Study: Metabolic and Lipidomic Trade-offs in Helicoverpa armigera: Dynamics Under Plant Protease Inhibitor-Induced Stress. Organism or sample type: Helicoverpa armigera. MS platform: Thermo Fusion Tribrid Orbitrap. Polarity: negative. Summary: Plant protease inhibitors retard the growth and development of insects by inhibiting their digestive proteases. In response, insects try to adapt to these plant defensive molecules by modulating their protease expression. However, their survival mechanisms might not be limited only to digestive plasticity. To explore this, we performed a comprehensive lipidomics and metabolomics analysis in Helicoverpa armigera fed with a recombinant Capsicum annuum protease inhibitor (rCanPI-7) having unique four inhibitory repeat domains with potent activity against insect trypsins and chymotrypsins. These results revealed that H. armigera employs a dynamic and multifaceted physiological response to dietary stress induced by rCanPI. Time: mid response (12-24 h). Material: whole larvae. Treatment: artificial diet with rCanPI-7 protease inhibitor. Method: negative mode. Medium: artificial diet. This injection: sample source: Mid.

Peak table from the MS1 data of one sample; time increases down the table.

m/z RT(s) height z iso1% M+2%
391.2706 53 9.0e3 - - -
473.2765 54 6.4e4 1 25 -
512.3005 54 5.8e4 1 25 -
661.4929 54 5.0e4 1 38 -
484.3038 54 4.8e4 1 22 -
415.2109 54 3.7e4 - - -
371.2079 54 2.5e4 - - -
269.1763 54 2.4e4 - - -
548.2645 54 2.3e4 - - -
985.5040 54 2.2e4 1 59 -
299.1982 54 2.1e4 - - -
522.2597 54 1.9e4 - - -
411.2394 54 1.7e4 - - -
519.2821 54 1.7e4 - - -
697.4319 54 1.6e4 - - -
655.4445 54 1.5e4 1 49 -
582.2521 54 1.5e4 - - -
488.2421 54 1.4e4 - - -
542.3710 54 1.4e4 - - -
565.1450 54 1.4e4 - - -
417.9698 54 1.3e4 - - -
369.2290 54 1.3e4 - - -
371.2447 54 1.3e4 - - -
367.2253 54 1.3e4 - - -
405.2051 54 1.2e4 - - -
486.3193 54 1.2e4 - - -
559.3865 54 1.1e4 - - -
477.2717 54 1.1e4 - - -
439.2468 54 1.1e4 - - -
675.4707 54 1.0e4 - - -
590.2478 54 9.8e3 - - -
514.3155 54 9.7e3 - - -
383.2442 54 9.6e3 - - -
485.2388 54 9.5e3 - - -
939.4979 54 9.2e3 - - -
315.2183 56 6.8e4 1 19 -
365.2105 56 4.7e4 1 20 30
657.4604 56 4.6e4 1 40 -
362.1728 56 4.1e4 - - -
355.2130 56 4.1e4 1 17 -
399.2371 56 3.8e4 1 23 -
293.0497 56 3.8e4 - - -
481.1831 56 3.5e4 - - -
395.2209 56 3.1e4 - - -
414.2504 56 2.0e4 - - -
507.2483 56 1.9e4 - - -
532.2899 56 1.7e4 - - -
405.2650 56 1.7e4 - - -
305.1762 56 1.7e4 - - -
247.0442 56 1.5e4 - - -
429.1593 56 1.5e4 - - -
401.2551 56 1.5e4 - - -
473.2403 56 1.4e4 - - -
465.2716 56 1.2e4 - - -
449.2555 56 1.1e4 - - -
587.4180 56 1.1e4 - - -
566.2779 56 1.0e4 - - -
327.4667 56 1.0e4 - - -
485.9572 56 9.9e3 - - -
400.2710 58 8.5e4 1 23 -
375.1947 58 7.0e4 1 17 -
457.2451 58 6.0e4 1 28 -
312.0818 58 4.2e4 - - -
353.1974 58 3.3e4 1 22 -
521.2976 58 3.2e4 1 28 -
447.1669 58 2.8e4 1 25 -
311.1872 58 2.4e4 - - -
441.2615 58 2.4e4 - - -
681.4576 58 2.1e4 - - -
506.2857 58 2.1e4 - - -
451.2713 58 1.7e4 - - -
611.2853 58 1.6e4 - - -
276.9371 58 1.3e4 - - -
536.2641 58 1.3e4 - - -
641.4649 58 1.3e4 - - -
270.1715 58 1.2e4 - - -
427.2343 58 1.2e4 - - -
447.2161 58 1.1e4 - - -
489.2170 58 1.1e4 - - -
459.2246 58 1.1e4 - - -
301.1662 58 1.0e4 - - -
387.1927 58 9.6e3 - - -
459.1918 58 9.6e3 - - -
539.2643 58 9.4e3 - - -
411.2871 58 9.2e3 - - -
291.1970 60 3.7e4 1 17 -
465.2088 60 3.1e4 - - -
329.2475 60 3.0e4 - - -
395.2555 60 2.8e4 1 26 -
281.1762 60 2.4e4 - - -
329.2511 60 1.9e4 - - -
407.2210 60 1.6e4 - - -
355.2494 60 1.6e4 - - -
390.2422 60 1.4e4 - - -
514.2490 60 1.4e4 - - -
487.2543 60 1.3e4 - - -
428.1514 60 1.2e4 - - -
325.1639 60 1.1e4 - - -
479.2658 60 1.0e4 - - -
477.0752 60 1.0e4 - - -
370.2604 60 1.0e4 - - -
266.0762 60 9.1e3 - - -
571.2231 60 9.0e3 - - -
253.1448 61 4.1e4 - - -
395.2059 61 3.1e4 1 25 -
331.1136 61 3.0e4 - - -
357.2651 61 2.3e4 - - -
600.3530 61 1.8e4 - - -
516.2641 61 1.7e4 - - -
353.2338 61 1.2e4 - - -
533.1967 61 1.1e4 - - -
373.1791 61 1.1e4 - - -
540.3298 61 1.1e4 - - -
380.0137 61 1.1e4 - - -
489.2040 61 1.1e4 - - -
497.0813 61 1.0e4 - - -
295.1917 61 9.7e3 - - -
296.1872 61 9.4e3 - - -
517.2665 61 9.2e3 - - -
402.2865 63 8.7e4 1 23 -
313.2024 63 5.3e4 1 15 -
422.2749 63 2.6e4 - - -
343.2494 63 2.5e4 - - -
262.0751 63 2.5e4 - - -
392.2579 63 2.3e4 - - -
309.1713 63 2.1e4 - - -
271.1919 63 2.0e4 - - -
273.2075 63 1.4e4 - - -
648.3146 63 1.2e4 - - -
587.0367 63 1.2e4 - - -
459.2626 63 1.0e4 - - -
503.2869 63 9.8e3 - - -
561.0941 63 9.7e3 - - -
532.2342 63 9.7e3 - - -
399.2029 65 6.7e4 1 23 -
457.2813 65 6.4e4 1 25 -
467.2657 65 5.8e4 1 27 -
374.2453 65 5.2e4 1 20 -
659.2616 65 2.8e4 - - -
297.2075 65 2.3e4 - - -
585.0404 65 2.0e4 - - -
222.0498 65 1.8e4 - - -
369.2399 65 1.6e4 - - -
475.0567 65 1.4e4 - - -
325.2136 65 1.3e4 - - -
493.2903 65 1.3e4 - - -
339.2179 65 1.2e4 - - -
499.3283 65 1.2e4 - - -
469.9832 65 1.0e4 - - -
346.1776 65 1.0e4 - - -
446.2919 65 9.7e3 - - -
485.2763 67 8.0e4 1 25 -
550.3144 67 5.5e4 1 30 -
458.2403 67 5.4e4 1 30 -
531.2819 67 3.8e4 - - -
478.3184 67 3.3e4 1 47 -
555.2276 67 3.2e4 1 29 -
477.3076 67 2.8e4 - - -
523.1572 67 2.4e4 1 28 -
501.2710 67 2.0e4 - - -
264.9348 67 1.8e4 - - -
542.3453 67 1.2e4 - - -
290.0375 67 1.2e4 - - -
389.1744 67 1.1e4 - - -
513.2714 67 1.0e4 - - -
480.2611 69 3.5e4 - - -
421.2370 69 2.9e4 - - -
509.2374 69 2.2e4 - - -
387.2758 69 2.2e4 - - -
450.2714 69 1.7e4 - - -
463.2322 69 1.7e4 - - -
401.9954 69 1.4e4 - - -
386.0214 69 1.4e4 - - -
341.2338 69 1.4e4 - - -
484.8715 69 1.1e4 - - -
358.0249 69 9.7e3 - - -
410.8660 69 9.3e3 - - -
423.2524 70 6.2e4 1 24 26
299.2231 70 4.4e4 1 22 -
311.2117 70 3.4e4 - - -
707.4753 70 2.9e4 - - -
267.1143 70 2.7e4 - - -
419.2213 70 2.6e4 1 21 27
351.2181 70 2.6e4 - - -
332.9221 70 1.7e4 - - -
543.2274 70 1.4e4 - - -
236.1056 70 1.3e4 - - -
497.3131 70 1.1e4 - - -
660.2651 70 9.8e3 - - -
395.1848 72 5.3e4 1 23 -
475.2109 72 4.7e4 1 19 -
521.2166 72 4.6e4 1 28 -
494.2895 72 4.1e4 1 25 -
567.2587 72 3.4e4 1 27 -
463.1724 72 3.3e4 1 26 -
515.1862 72 2.7e4 1 26 -
531.1597 72 2.3e4 - - -
311.2318 72 2.1e4 - - -
699.5066 72 1.5e4 - - -
562.2773 72 1.3e4 - - -
385.2603 72 1.2e4 - - -
492.3340 72 1.2e4 - - -
335.2230 72 1.1e4 - - -
488.2750 72 1.0e4 - - -
398.2745 72 8.9e3 - - -
623.4540 74 6.3e4 1 49 -
513.0916 74 4.4e4 - - -
582.3427 74 3.7e4 1 24 -
470.1955 74 2.9e4 - - -
697.4100 74 2.8e4 1 52 -
540.2489 74 2.2e4 - - -
492.2377 74 2.1e4 - - -
387.2867 74 2.1e4 - - -
499.1717 74 2.0e4 - - -
516.2952 74 1.9e4 - - -
645.4360 74 1.7e4 1 44 -
268.7794 74 1.6e4 - - -
547.2590 74 1.5e4 - - -
535.3134 74 1.4e4 - - -
583.1736 74 1.3e4 - - -
599.1476 74 1.3e4 - - -
396.2403 74 1.1e4 - - -
545.2433 74 1.1e4 - - -
396.2006 74 9.5e3 - - -
263.1656 76 5.2e4 - - -
411.1488 76 5.0e4 - - -
410.1408 76 4.8e4 - - -
311.2338 76 3.8e4 - - -
545.1623 76 3.8e4 - - -
357.2287 76 2.9e4 - - -
507.2484 76 1.6e4 - - -
311.2091 76 1.4e4 - - -
369.1818 76 1.3e4 - - -
254.1765 76 1.2e4 - - -
627.2496 76 1.1e4 - - -
685.2620 76 1.1e4 - - -
314.2292 76 1.0e4 - - -
437.2551 76 9.3e3 - - -
575.2365 76 9.1e3 - - -
462.8803 76 9.1e3 - - -
491.2746 77 7.8e4 - - -
661.2619 77 7.7e4 1 30 7
447.1983 77 7.6e4 1 21 -
347.1998 77 4.7e4 - - -
456.1463 77 4.7e4 1 25 -
363.2545 77 3.9e4 1 18 -
559.2621 77 2.5e4 - - -
394.1457 77 2.2e4 - - -
333.1355 77 2.0e4 - - -
677.2361 77 2.0e4 - - -
417.1690 77 1.4e4 - - -
745.2239 77 1.2e4 - - -
523.3201 77 1.2e4 - - -
678.2911 77 9.9e3 - - -
423.2707 77 9.9e3 - - -
379.2253 77 9.6e3 - - -
440.1515 77 9.4e3 - - -
424.3072 77 9.2e3 - - -
461.2552 79 1.8e4 - - -
474.2632 81 5.8e4 1 38 -
540.2354 81 4.9e4 1 23 -
422.2320 81 2.8e4 - - -
267.1441 81 2.4e4 - - -
699.4258 81 2.4e4 - - -
729.2499 81 2.3e4 1 37 -
608.2229 81 2.0e4 1 33 -
469.3179 81 1.6e4 - - -
349.1968 81 1.4e4 - - -
593.2465 81 1.1e4 - - -
509.1692 81 1.1e4 - - -
309.1540 81 9.1e3 - - -
384.2760 82 6.1e4 1 24 -
313.2481 82 5.9e4 - - -
647.4519 82 5.8e4 1 41 -
611.3997 82 4.4e4 1 33 -
312.0686 82 4.4e4 - - -
365.1408 82 4.1e4 1 21 -
311.2351 82 4.0e4 - - -
382.2605 82 3.6e4 1 21 -
376.2346 82 3.6e4 - - -
510.2846 82 3.4e4 1 34 -
396.1613 82 3.0e4 - - -
702.4717 82 2.6e4 - - -
579.3949 82 2.1e4 - - -
473.2220 82 2.0e4 - - -
490.2907 82 2.0e4 - - -
441.1816 82 1.6e4 - - -
797.2371 82 1.6e4 - - -
311.2391 82 1.4e4 - - -
558.2778 82 1.3e4 - - -
556.2094 82 1.2e4 - - -
424.2477 82 1.2e4 - - -
433.1283 82 1.2e4 - - -
854.4815 82 1.2e4 - - -
325.2386 82 1.1e4 - - -
471.2597 82 1.1e4 - - -
371.2807 82 1.1e4 - - -
468.3082 82 9.5e3 - - -
348.2033 82 9.2e3 - - -
439.2823 82 9.0e3 - - -
704.4873 84 8.4e4 1 46 -
435.2969 84 7.2e4 1 29 -
413.1646 84 5.6e4 1 19 -
371.1975 84 4.7e4 1 21 27
425.2668 84 4.4e4 1 30 -
398.2165 84 3.2e4 - - -
398.2554 84 3.2e4 1 25 -
532.2692 84 3.1e4 1 29 -
453.3229 84 2.7e4 1 39 -
314.2303 84 2.7e4 - - -
607.4230 84 1.9e4 - - -
715.4395 84 1.5e4 - - -
703.5381 84 1.4e4 - - -
436.2823 84 1.4e4 - - -
633.3815 84 1.4e4 - - -
437.2676 84 1.4e4 - - -
426.2173 84 1.4e4 - - -
468.2375 84 1.3e4 - - -
665.4413 84 1.2e4 - - -
345.2105 84 1.2e4 - - -
621.4382 84 1.1e4 - - -
469.2425 84 1.1e4 - - -
495.2044 84 1.1e4 - - -
426.3229 84 9.6e3 - - -
450.2981 84 9.3e3 - - -
479.3021 84 9.2e3 - - -
397.2002 86 8.2e4 1 26 -
465.1878 86 5.6e4 1 31 -
412.1565 86 5.5e4 - - -
313.2528 86 4.0e4 - - -
533.1756 86 3.7e4 1 29 -
472.2477 86 3.3e4 1 38 -
359.2444 86 2.8e4 - - -
443.1970 86 2.8e4 - - -
717.4553 86 2.7e4 1 50 -
313.2207 86 2.3e4 - - -
301.2387 86 2.3e4 - - -
560.3002 86 2.0e4 1 36 -
496.3053 86 2.0e4 - - -
439.1850 86 2.0e4 - - -
313.2585 86 1.9e4 - - -
785.4433 86 1.7e4 - - -
549.2752 86 1.2e4 - - -
339.2291 86 1.2e4 - - -
733.4292 86 1.1e4 - - -
391.2260 86 1.1e4 - - -
491.2246 86 1.0e4 - - -
573.2454 86 9.1e3 - - -
453.2363 86 8.9e3 - - -
517.2015 87 8.1e4 1 21 -
267.1969 87 4.6e4 1 23 -
585.1893 87 3.8e4 1 27 -
502.2582 87 3.1e4 1 29 -
272.0362 87 3.0e4 - - -
601.1632 87 2.6e4 1 31 -
458.1621 87 2.5e4 1 22 -
511.1850 87 2.0e4 - - -
481.3177 87 1.7e4 - - -
564.2930 87 1.5e4 - - -
377.1950 87 1.4e4 - - -
394.2967 87 1.4e4 - - -
411.2159 87 1.2e4 - - -
419.2304 87 1.2e4 - - -
454.1307 87 1.2e4 - - -
507.1724 87 1.1e4 - - -
433.1980 87 1.1e4 - - -
409.2715 87 1.0e4 - - -
442.1669 87 1.0e4 - - -
460.2477 87 9.1e3 - - -
737.1385 87 8.9e3 - - -
569.2742 89 8.7e4 1 32 -
391.2624 89 5.9e4 1 18 -
516.2739 89 2.6e4 1 42 -
270.7793 89 1.7e4 - - -
669.1506 89 1.5e4 - - -
653.1773 89 1.4e4 - - -
451.2709 89 1.4e4 - - -
647.1597 89 1.2e4 - - -
326.9042 89 1.1e4 - - -
721.1648 89 1.0e4 - - -
683.5116 89 9.5e3 - - -
431.2655 91 6.6e4 - - -
405.2417 91 6.1e4 1 27 33
400.9097 91 1.5e4 - - -
579.1722 91 1.4e4 - - -
525.3354 91 1.1e4 - - -
467.3020 91 9.9e3 - - -
454.0090 91 9.4e3 - - -
448.2475 93 6.4e4 1 22 -
582.3424 93 6.3e4 1 26 -
413.2550 93 5.4e4 1 24 -
317.2122 93 5.2e4 1 21 -
316.9477 93 4.8e4 - - -
248.9608 93 4.3e4 - - -
403.2261 93 3.8e4 1 27 25
384.9357 93 3.4e4 - - -
452.9233 93 3.0e4 - - -
386.2916 93 2.9e4 1 30 -
310.9320 93 2.1e4 - - -
468.8972 93 1.9e4 - - -
